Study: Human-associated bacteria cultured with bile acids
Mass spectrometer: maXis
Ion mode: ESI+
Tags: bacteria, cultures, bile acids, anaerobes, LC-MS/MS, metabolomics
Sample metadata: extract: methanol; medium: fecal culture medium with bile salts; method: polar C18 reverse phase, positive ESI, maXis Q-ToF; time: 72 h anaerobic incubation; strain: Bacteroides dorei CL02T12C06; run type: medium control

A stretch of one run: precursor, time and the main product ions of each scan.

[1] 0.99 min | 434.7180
strong (>30%): 86.062 84.081 244.131 361.688 197.102 301.155 170.081 427.245 110.072 171.078 148.057 169.095 415.192 214.126 347.684 304.148 166.059 141.104 157.095 312.156 285.148 152.056

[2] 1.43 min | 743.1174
strong (>30%): 622.032
medium (5-30%): 623.028 105.070 122.094 360.116 209.103 346.204 394.077 547.993 678.186 624.525 625.040 347.186 525.618 152.055 541.235 559.208 564.052
weak (<5%): 396.090 408.021 478.011 622.432

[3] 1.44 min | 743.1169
strong (>30%): 622.030
medium (5-30%): 623.037 105.071 540.027 580.580 457.096 228.179 520.401
weak (<5%): 415.446 320.002 404.164 414.981 497.247 597.403 138.056 191.960 209.096 280.147 404.983 388.919 415.980 114.063

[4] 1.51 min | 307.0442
strong (>30%): 186.022 140.016 112.021
medium (5-30%): 217.998 187.024 158.027 283.059 86.006 105.001 195.111 86.096 132.012 184.027 129.101 86.990 110.072 194.128 155.080 127.085 247.038 137.134 186.082

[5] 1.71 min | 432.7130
strong (>30%): 280.120 262.108 281.121 234.112
medium (5-30%): 129.102 252.124 245.096 412.160 131.055 188.106 86.095 253.131 244.097 394.140 143.113 154.033 235.119 119.088 370.859 136.063 149.120 213.015

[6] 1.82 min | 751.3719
strong (>30%): 751.378
medium (5-30%): 160.038 207.075 112.023 133.052 654.259 301.193 370.716 377.110 442.063 365.158 525.919 528.873 428.742 127.071 169.095 194.045 458.200 568.548 433.189 129.100 258.112

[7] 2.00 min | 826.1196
strong (>30%): 622.028 188.069 623.034
medium (5-30%): 205.094 189.076 206.104 437.128 115.051 281.121
weak (<5%): 225.016 456.864 509.938 118.067 597.411 260.121 563.151 439.201 280.125 330.775 226.079 548.512 211.106

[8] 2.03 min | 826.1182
strong (>30%): 622.028 188.071
medium (5-30%): 205.099 623.024 189.071
weak (<5%): 146.057 666.336 625.071 577.216 280.125 113.050 188.112 477.995 599.201 516.454 531.082 621.911 515.051 539.260

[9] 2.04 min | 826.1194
strong (>30%): 622.027 188.071
medium (5-30%): 623.032 205.097 189.077 540.002
weak (<5%): 284.092 764.917 605.049 146.054 624.015 456.400 621.874 280.118 797.551 600.289

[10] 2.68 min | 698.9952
strong (>30%): 284.128 397.210 625.307 657.318 507.755 86.096 492.259 369.213 556.733 102.054 508.248 442.727 528.286 302.168 97.030 557.750 228.132 208.079 256.129 492.781 110.072 229.160

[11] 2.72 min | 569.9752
strong (>30%): 219.149 120.080 247.143
medium (5-30%): 186.128 217.134 284.126 86.097 227.109 326.172 169.097 199.109 240.133 211.147 330.156 350.149 189.088 169.133 81.036 356.155 226.157 402.175 233.135

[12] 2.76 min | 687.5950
strong (>30%): 219.150 120.081 247.145 227.104 217.138
medium (5-30%): 86.095 248.146 171.075 284.150 84.079 326.209 316.163 318.182 169.100 273.117 286.182 280.170 203.101 201.123 326.174 133.029 322.129

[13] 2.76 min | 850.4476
strong (>30%): 422.205 846.912 415.234 846.409 847.413 535.287 553.294 583.307 582.804 183.146 847.917
medium (5-30%): 423.211 136.075 298.139 365.191 397.212 205.099 525.787 209.136 846.256 644.014 247.113

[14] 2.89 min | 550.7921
strong (>30%): 230.115 136.076 365.218
medium (5-30%): 337.225 263.142 252.137 84.046 183.112 527.807 529.548 479.248 102.056 137.067 183.154 220.932 86.098 375.172 307.154 213.087 226.116 420.249 488.810

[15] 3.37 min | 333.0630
strong (>30%): 333.062
medium (5-30%): 130.065 314.200 209.001 251.067 134.941 214.916 233.937 149.014 177.055 234.042 164.032 184.938 84.074 241.119 212.920 231.052 285.124 288.894 145.066 84.962 141.010

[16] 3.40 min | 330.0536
strong (>30%): 156.076 311.078 192.911 173.941 288.276 84.961 157.080 240.913 286.096 179.019 245.087 227.124 170.139 309.132 86.982 328.086 144.102 252.153 151.006 205.087 206.883 255.065

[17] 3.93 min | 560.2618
strong (>30%): 560.263
medium (5-30%): 196.080 558.247
weak (<5%): 90.977 380.860 524.243 474.815 332.126 334.093 275.156 84.043 524.301 488.069 206.923 284.126 506.237 120.077 514.162 224.087 525.250 337.254 102.050

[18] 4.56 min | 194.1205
strong (>30%): 135.044 107.050
medium (5-30%): 108.052 98.060 154.073 105.064 152.889 94.031 194.117 183.878 126.004 136.050 171.093 181.047 121.073 133.067 169.962 172.044 182.001

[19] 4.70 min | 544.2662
strong (>30%): 541.271 414.842 268.187 250.943 364.938 309.098 120.987 451.820 502.074 254.896 134.044 336.886 441.154 323.092 500.713 169.098 271.190 390.072 451.146 466.895 508.237 331.211

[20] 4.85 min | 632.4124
strong (>30%): 355.264
medium (5-30%): 356.267 465.252 373.274 447.243 431.276 466.258 374.278 483.263
weak (<5%): 337.250 357.267 448.249 245.153 432.278 484.266 428.271 429.236

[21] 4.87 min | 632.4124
strong (>30%): 355.264
medium (5-30%): 356.267 373.275 465.253 447.242 431.277 466.254 374.278 357.271
weak (<5%): 483.262 337.252 448.249 410.260 428.270 429.230 484.267

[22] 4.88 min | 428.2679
strong (>30%): 355.263 356.267
medium (5-30%): 411.220
weak (<5%): 373.274 337.253 245.152 213.163 159.118 199.151 185.131 357.268 261.187 147.117 215.179 393.209

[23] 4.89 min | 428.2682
strong (>30%): 355.263
medium (5-30%): 356.267 411.219
weak (<5%): 159.117 245.156 357.268 373.274 147.116 393.208 213.163 337.254 412.225 199.150 161.134 319.242 259.171 185.132

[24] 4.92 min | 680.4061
strong (>30%): 355.263 356.269
medium (5-30%): 373.277 465.255 623.907 374.277 357.268 447.238 466.237 437.768 428.258 545.199
weak (<5%): 623.411 546.213 615.903 652.417 542.349 437.268 634.428 288.920 84.080 503.249

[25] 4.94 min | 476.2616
strong (>30%): 355.264 465.253 447.242 356.268
medium (5-30%): 432.276 448.255 456.245 245.155 473.305 453.265 429.226 466.258 420.232 337.259 431.275 433.251 445.192 392.230 215.184 438.239 467.255
weak (<5%): 450.290

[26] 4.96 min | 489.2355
strong (>30%): 447.238 465.256 431.273 483.260 429.235
medium (5-30%): 432.285 453.255 433.233 213.168 411.223 80.947 211.143 205.049 207.088 447.718 95.961 209.153 422.734 431.231 268.024 365.173 140.068

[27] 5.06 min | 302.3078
strong (>30%): 302.305
medium (5-30%): 188.094 88.077 241.052 263.971 244.881 266.074 182.998 95.084 258.284 285.302 211.963 122.075 272.156

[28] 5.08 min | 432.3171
strong (>30%): 90.974 95.085 321.261 339.271 176.153 340.262 158.974 187.146 413.217 76.037 305.195 343.926 165.129 175.150 109.097 298.226 322.031 120.005 132.988 205.166 147.081 161.107

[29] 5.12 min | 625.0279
strong (>30%): 622.029
medium (5-30%): 623.034 540.005 477.988
weak (<5%): 558.018 393.968 541.007 475.993 455.987 413.978

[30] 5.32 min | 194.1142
strong (>30%): 135.044 107.050
medium (5-30%): 113.034 108.054 97.990 159.006 152.958 133.063 148.114 130.958 101.951 136.045 107.959
weak (<5%): 136.933

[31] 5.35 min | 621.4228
strong (>30%): 540.005 477.990 475.994 558.017
medium (5-30%): 393.971 455.986 415.978 413.981 331.957 541.010 289.946 478.996 395.969 246.922 290.924 287.947 621.415 333.949 269.939 457.983 245.938 353.954

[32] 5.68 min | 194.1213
strong (>30%): 135.044 107.049
medium (5-30%): 98.060 137.114 148.078 99.983 81.070 112.074 192.001
weak (<5%): 148.882

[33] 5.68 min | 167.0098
strong (>30%): 84.959 120.080
medium (5-30%): 103.053 82.065 118.921 97.994 164.944
weak (<5%): 83.939

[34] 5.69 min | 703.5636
strong (>30%): 184.074
medium (5-30%): 125.004 185.076 245.130 496.179 113.965 503.225 226.949 262.930 316.896 181.021 242.073 364.862 635.834 128.960 218.909 406.847 302.968 542.829 120.983 277.209 430.074

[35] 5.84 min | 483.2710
strong (>30%): 437.263
medium (5-30%): 438.264 439.265 207.928 203.183 366.319 140.065 226.862 455.270 93.071
weak (<5%): 230.907 481.312 287.124 285.105 380.464 432.252 339.147 363.020 429.187 266.927 383.339 419.252

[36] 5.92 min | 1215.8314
strong (>30%): 823.539 824.542
medium (5-30%): 825.545 829.554 437.265
weak (<5%): 431.256 830.562 826.547 827.534

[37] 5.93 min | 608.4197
strong (>30%): 357.279
medium (5-30%): 358.282 449.257 431.247 467.270 450.258 412.274 468.275
weak (<5%): 608.413 432.250 215.178 321.258 339.264 221.153 394.260 359.284 275.199 403.270 403.764 201.168 451.264

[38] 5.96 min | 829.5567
strong (>30%): 437.265 437.195 829.558
medium (5-30%): 438.266 438.202 184.074 415.279
weak (<5%): 825.539 627.397 357.284 455.278 633.422 827.529 434.260 393.969 635.881 439.223 608.880 435.223 416.288 637.365 657.221

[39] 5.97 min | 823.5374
strong (>30%): 823.546
medium (5-30%): 627.390 437.262 432.256 431.259 449.247 628.885 197.134 467.271 627.899 437.183 415.273 785.460 629.405 546.833
weak (<5%): 433.292 628.396 433.230 687.186 435.252 642.579 301.143

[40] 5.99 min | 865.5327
strong (>30%): 473.241 474.243 80.948
medium (5-30%): 475.245 437.268 438.270 82.945 780.188 476.246 824.531 641.244 600.865 628.894 842.516 109.100 86.099 813.022 845.511 593.846 823.542 417.248 228.954

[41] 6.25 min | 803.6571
strong (>30%): 184.073 226.951
medium (5-30%): 197.046 200.950 462.999 662.983 185.079 241.112 152.053 158.964 234.993 104.109 157.085 483.702 508.878 654.033 355.178 718.990 670.511 602.086 625.597 154.967

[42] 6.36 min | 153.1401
strong (>30%): 153.139
medium (5-30%): 111.094 98.082 95.075 99.091

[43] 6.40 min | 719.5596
strong (>30%): 184.074
medium (5-30%): 577.531 200.951 185.078 174.958 381.291 578.513
weak (<5%): 201.127 378.905 542.495 576.499 381.235 310.922 221.190 676.950 313.278 264.266 595.216 630.686 206.055 319.259 354.997

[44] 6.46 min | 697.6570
strong (>30%): 184.073 360.323
medium (5-30%): 226.939 125.003 218.921 158.964 361.326 104.109 352.839 254.925 230.983 177.164 336.986 524.095 222.888 421.225 141.103 242.941 336.918 361.129 185.080 289.174

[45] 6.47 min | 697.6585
strong (>30%): 184.073 360.320
medium (5-30%): 361.327 86.097 200.962 226.941 465.369 300.004 427.890
weak (<5%): 419.187 422.199 562.992 121.066 542.484 362.336 360.911 417.249 460.953 90.976 365.144 185.079 359.890

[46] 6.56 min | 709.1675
strong (>30%): 184.074 707.171 709.169
medium (5-30%): 185.077 125.003
weak (<5%): 186.078 687.545 110.103 128.957 537.847 158.963 479.264 90.977 568.156 437.273 402.270 98.984 147.117 264.930 326.346 232.905 502.888

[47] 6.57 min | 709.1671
strong (>30%): 184.074 707.170 709.164
medium (5-30%): 185.076 86.099 186.079 158.967
weak (<5%): 254.877 232.912 200.951 368.891 528.475 593.791 195.100 265.272 224.024

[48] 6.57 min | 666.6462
strong (>30%): 264.269 252.266 630.622
medium (5-30%): 265.268 226.947 290.250 253.275 635.867 407.752 422.248 649.636 504.882 595.198 359.015 184.073 303.025 264.934 285.805 296.159 268.821 648.620 223.062

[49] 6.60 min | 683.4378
strong (>30%): 683.431
medium (5-30%): 90.974 109.103 411.107 174.953 223.070 264.271 582.651 285.010 155.074 335.079 343.223 93.012 534.779 644.501 339.202 348.901 648.880 158.963 583.965 485.160 267.004

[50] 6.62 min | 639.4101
strong (>30%): 639.408
medium (5-30%): 198.955 637.353 227.936 525.024 578.878 200.950 229.988 424.773 254.901 235.130 253.118 302.812 129.987 306.145 383.225 572.759 215.063 231.033 264.267 453.251 636.583

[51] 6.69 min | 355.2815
strong (>30%): 355.280
medium (5-30%): 127.062 211.156 182.126 145.105 264.269 184.076 133.067 255.148 339.154 135.114 182.894 103.019 187.145 107.087 119.053 147.122 259.167 115.058 340.269 97.063 77.007

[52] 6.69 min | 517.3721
strong (>30%): 517.370
medium (5-30%): 460.286 90.978 128.953 362.252 427.369 345.819 515.281 515.382 214.931 286.852 225.042 475.345 240.857 284.273 439.827 257.259 133.104 475.270 185.890 229.235 293.859

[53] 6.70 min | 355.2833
strong (>30%): 355.284
medium (5-30%): 124.999 121.101 264.270 135.117 106.089 80.947 158.962 161.125 186.081 98.984 175.078 95.083 143.086 159.117 133.101 181.128 86.095 93.037 97.099 149.061 175.115

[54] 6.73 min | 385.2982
strong (>30%): 101.058 153.123 182.896 123.070 341.188 184.893 343.121 114.091 293.143

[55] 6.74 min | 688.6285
strong (>30%): 688.622 184.073
medium (5-30%): 288.045 685.436 200.952 352.920 478.366 128.953 364.846 216.922 336.921 686.442 599.491 226.947 185.077 411.949 551.484 352.830 407.896 347.833 417.295 486.155

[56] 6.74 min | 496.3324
strong (>30%): 90.977 158.966 226.951
medium (5-30%): 401.371 494.318 391.210 360.322 493.339 165.107 233.117 356.076 424.772 83.060 184.071 438.188 111.979 160.970 243.852 454.271 464.235 297.192 372.166

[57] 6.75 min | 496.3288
strong (>30%): 158.965 226.952 496.332
medium (5-30%): 90.976 184.889 357.157 363.262 294.867 383.223 131.083 369.008 305.167 159.999 279.153 135.118 256.150 359.257 493.241 346.788 139.125 494.244 254.875

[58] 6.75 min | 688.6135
strong (>30%): 688.621
medium (5-30%): 184.075 685.427 686.446 428.944 252.851 665.760 343.267 437.361 416.919 133.022 158.964 287.029 137.129 228.950 346.793 404.925 128.954 613.292 261.146 252.874 409.330

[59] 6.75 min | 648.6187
strong (>30%): 264.268
medium (5-30%): 252.267 174.954 184.889 158.977 537.099 283.275 373.876 602.552 279.899 446.702 200.951 505.088 284.820 398.253 284.851 242.942 377.036 513.216 158.139 81.074 591.383

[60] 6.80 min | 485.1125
strong (>30%): 485.109 437.267
medium (5-30%): 184.890 283.267 426.373 213.002 102.091 299.056 386.206 223.065 449.004 158.961 123.040 198.129 445.264 248.214 311.301 364.245 483.373 483.304 232.921 284.815

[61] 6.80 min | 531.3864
strong (>30%): 531.385
medium (5-30%): 283.262 90.977 137.059 226.952 235.169 200.954 311.292 363.192 192.918 235.091 121.066 264.061 417.242
weak (<5%): 529.361 295.081 511.294 262.863 347.779 302.861

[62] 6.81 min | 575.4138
strong (>30%): 575.415
medium (5-30%): 158.967 552.360 313.225 306.869 372.251 553.852 167.007 362.162 322.912 403.322 438.882 573.298 371.162 491.323 170.034 224.880 405.259 247.087 554.508
weak (<5%): 212.111 273.182

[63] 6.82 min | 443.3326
strong (>30%): 443.334
medium (5-30%): 184.889 175.035 147.117 441.287 241.036 128.950 401.226 174.953
weak (<5%): 168.972 302.866 355.196 209.131 399.236
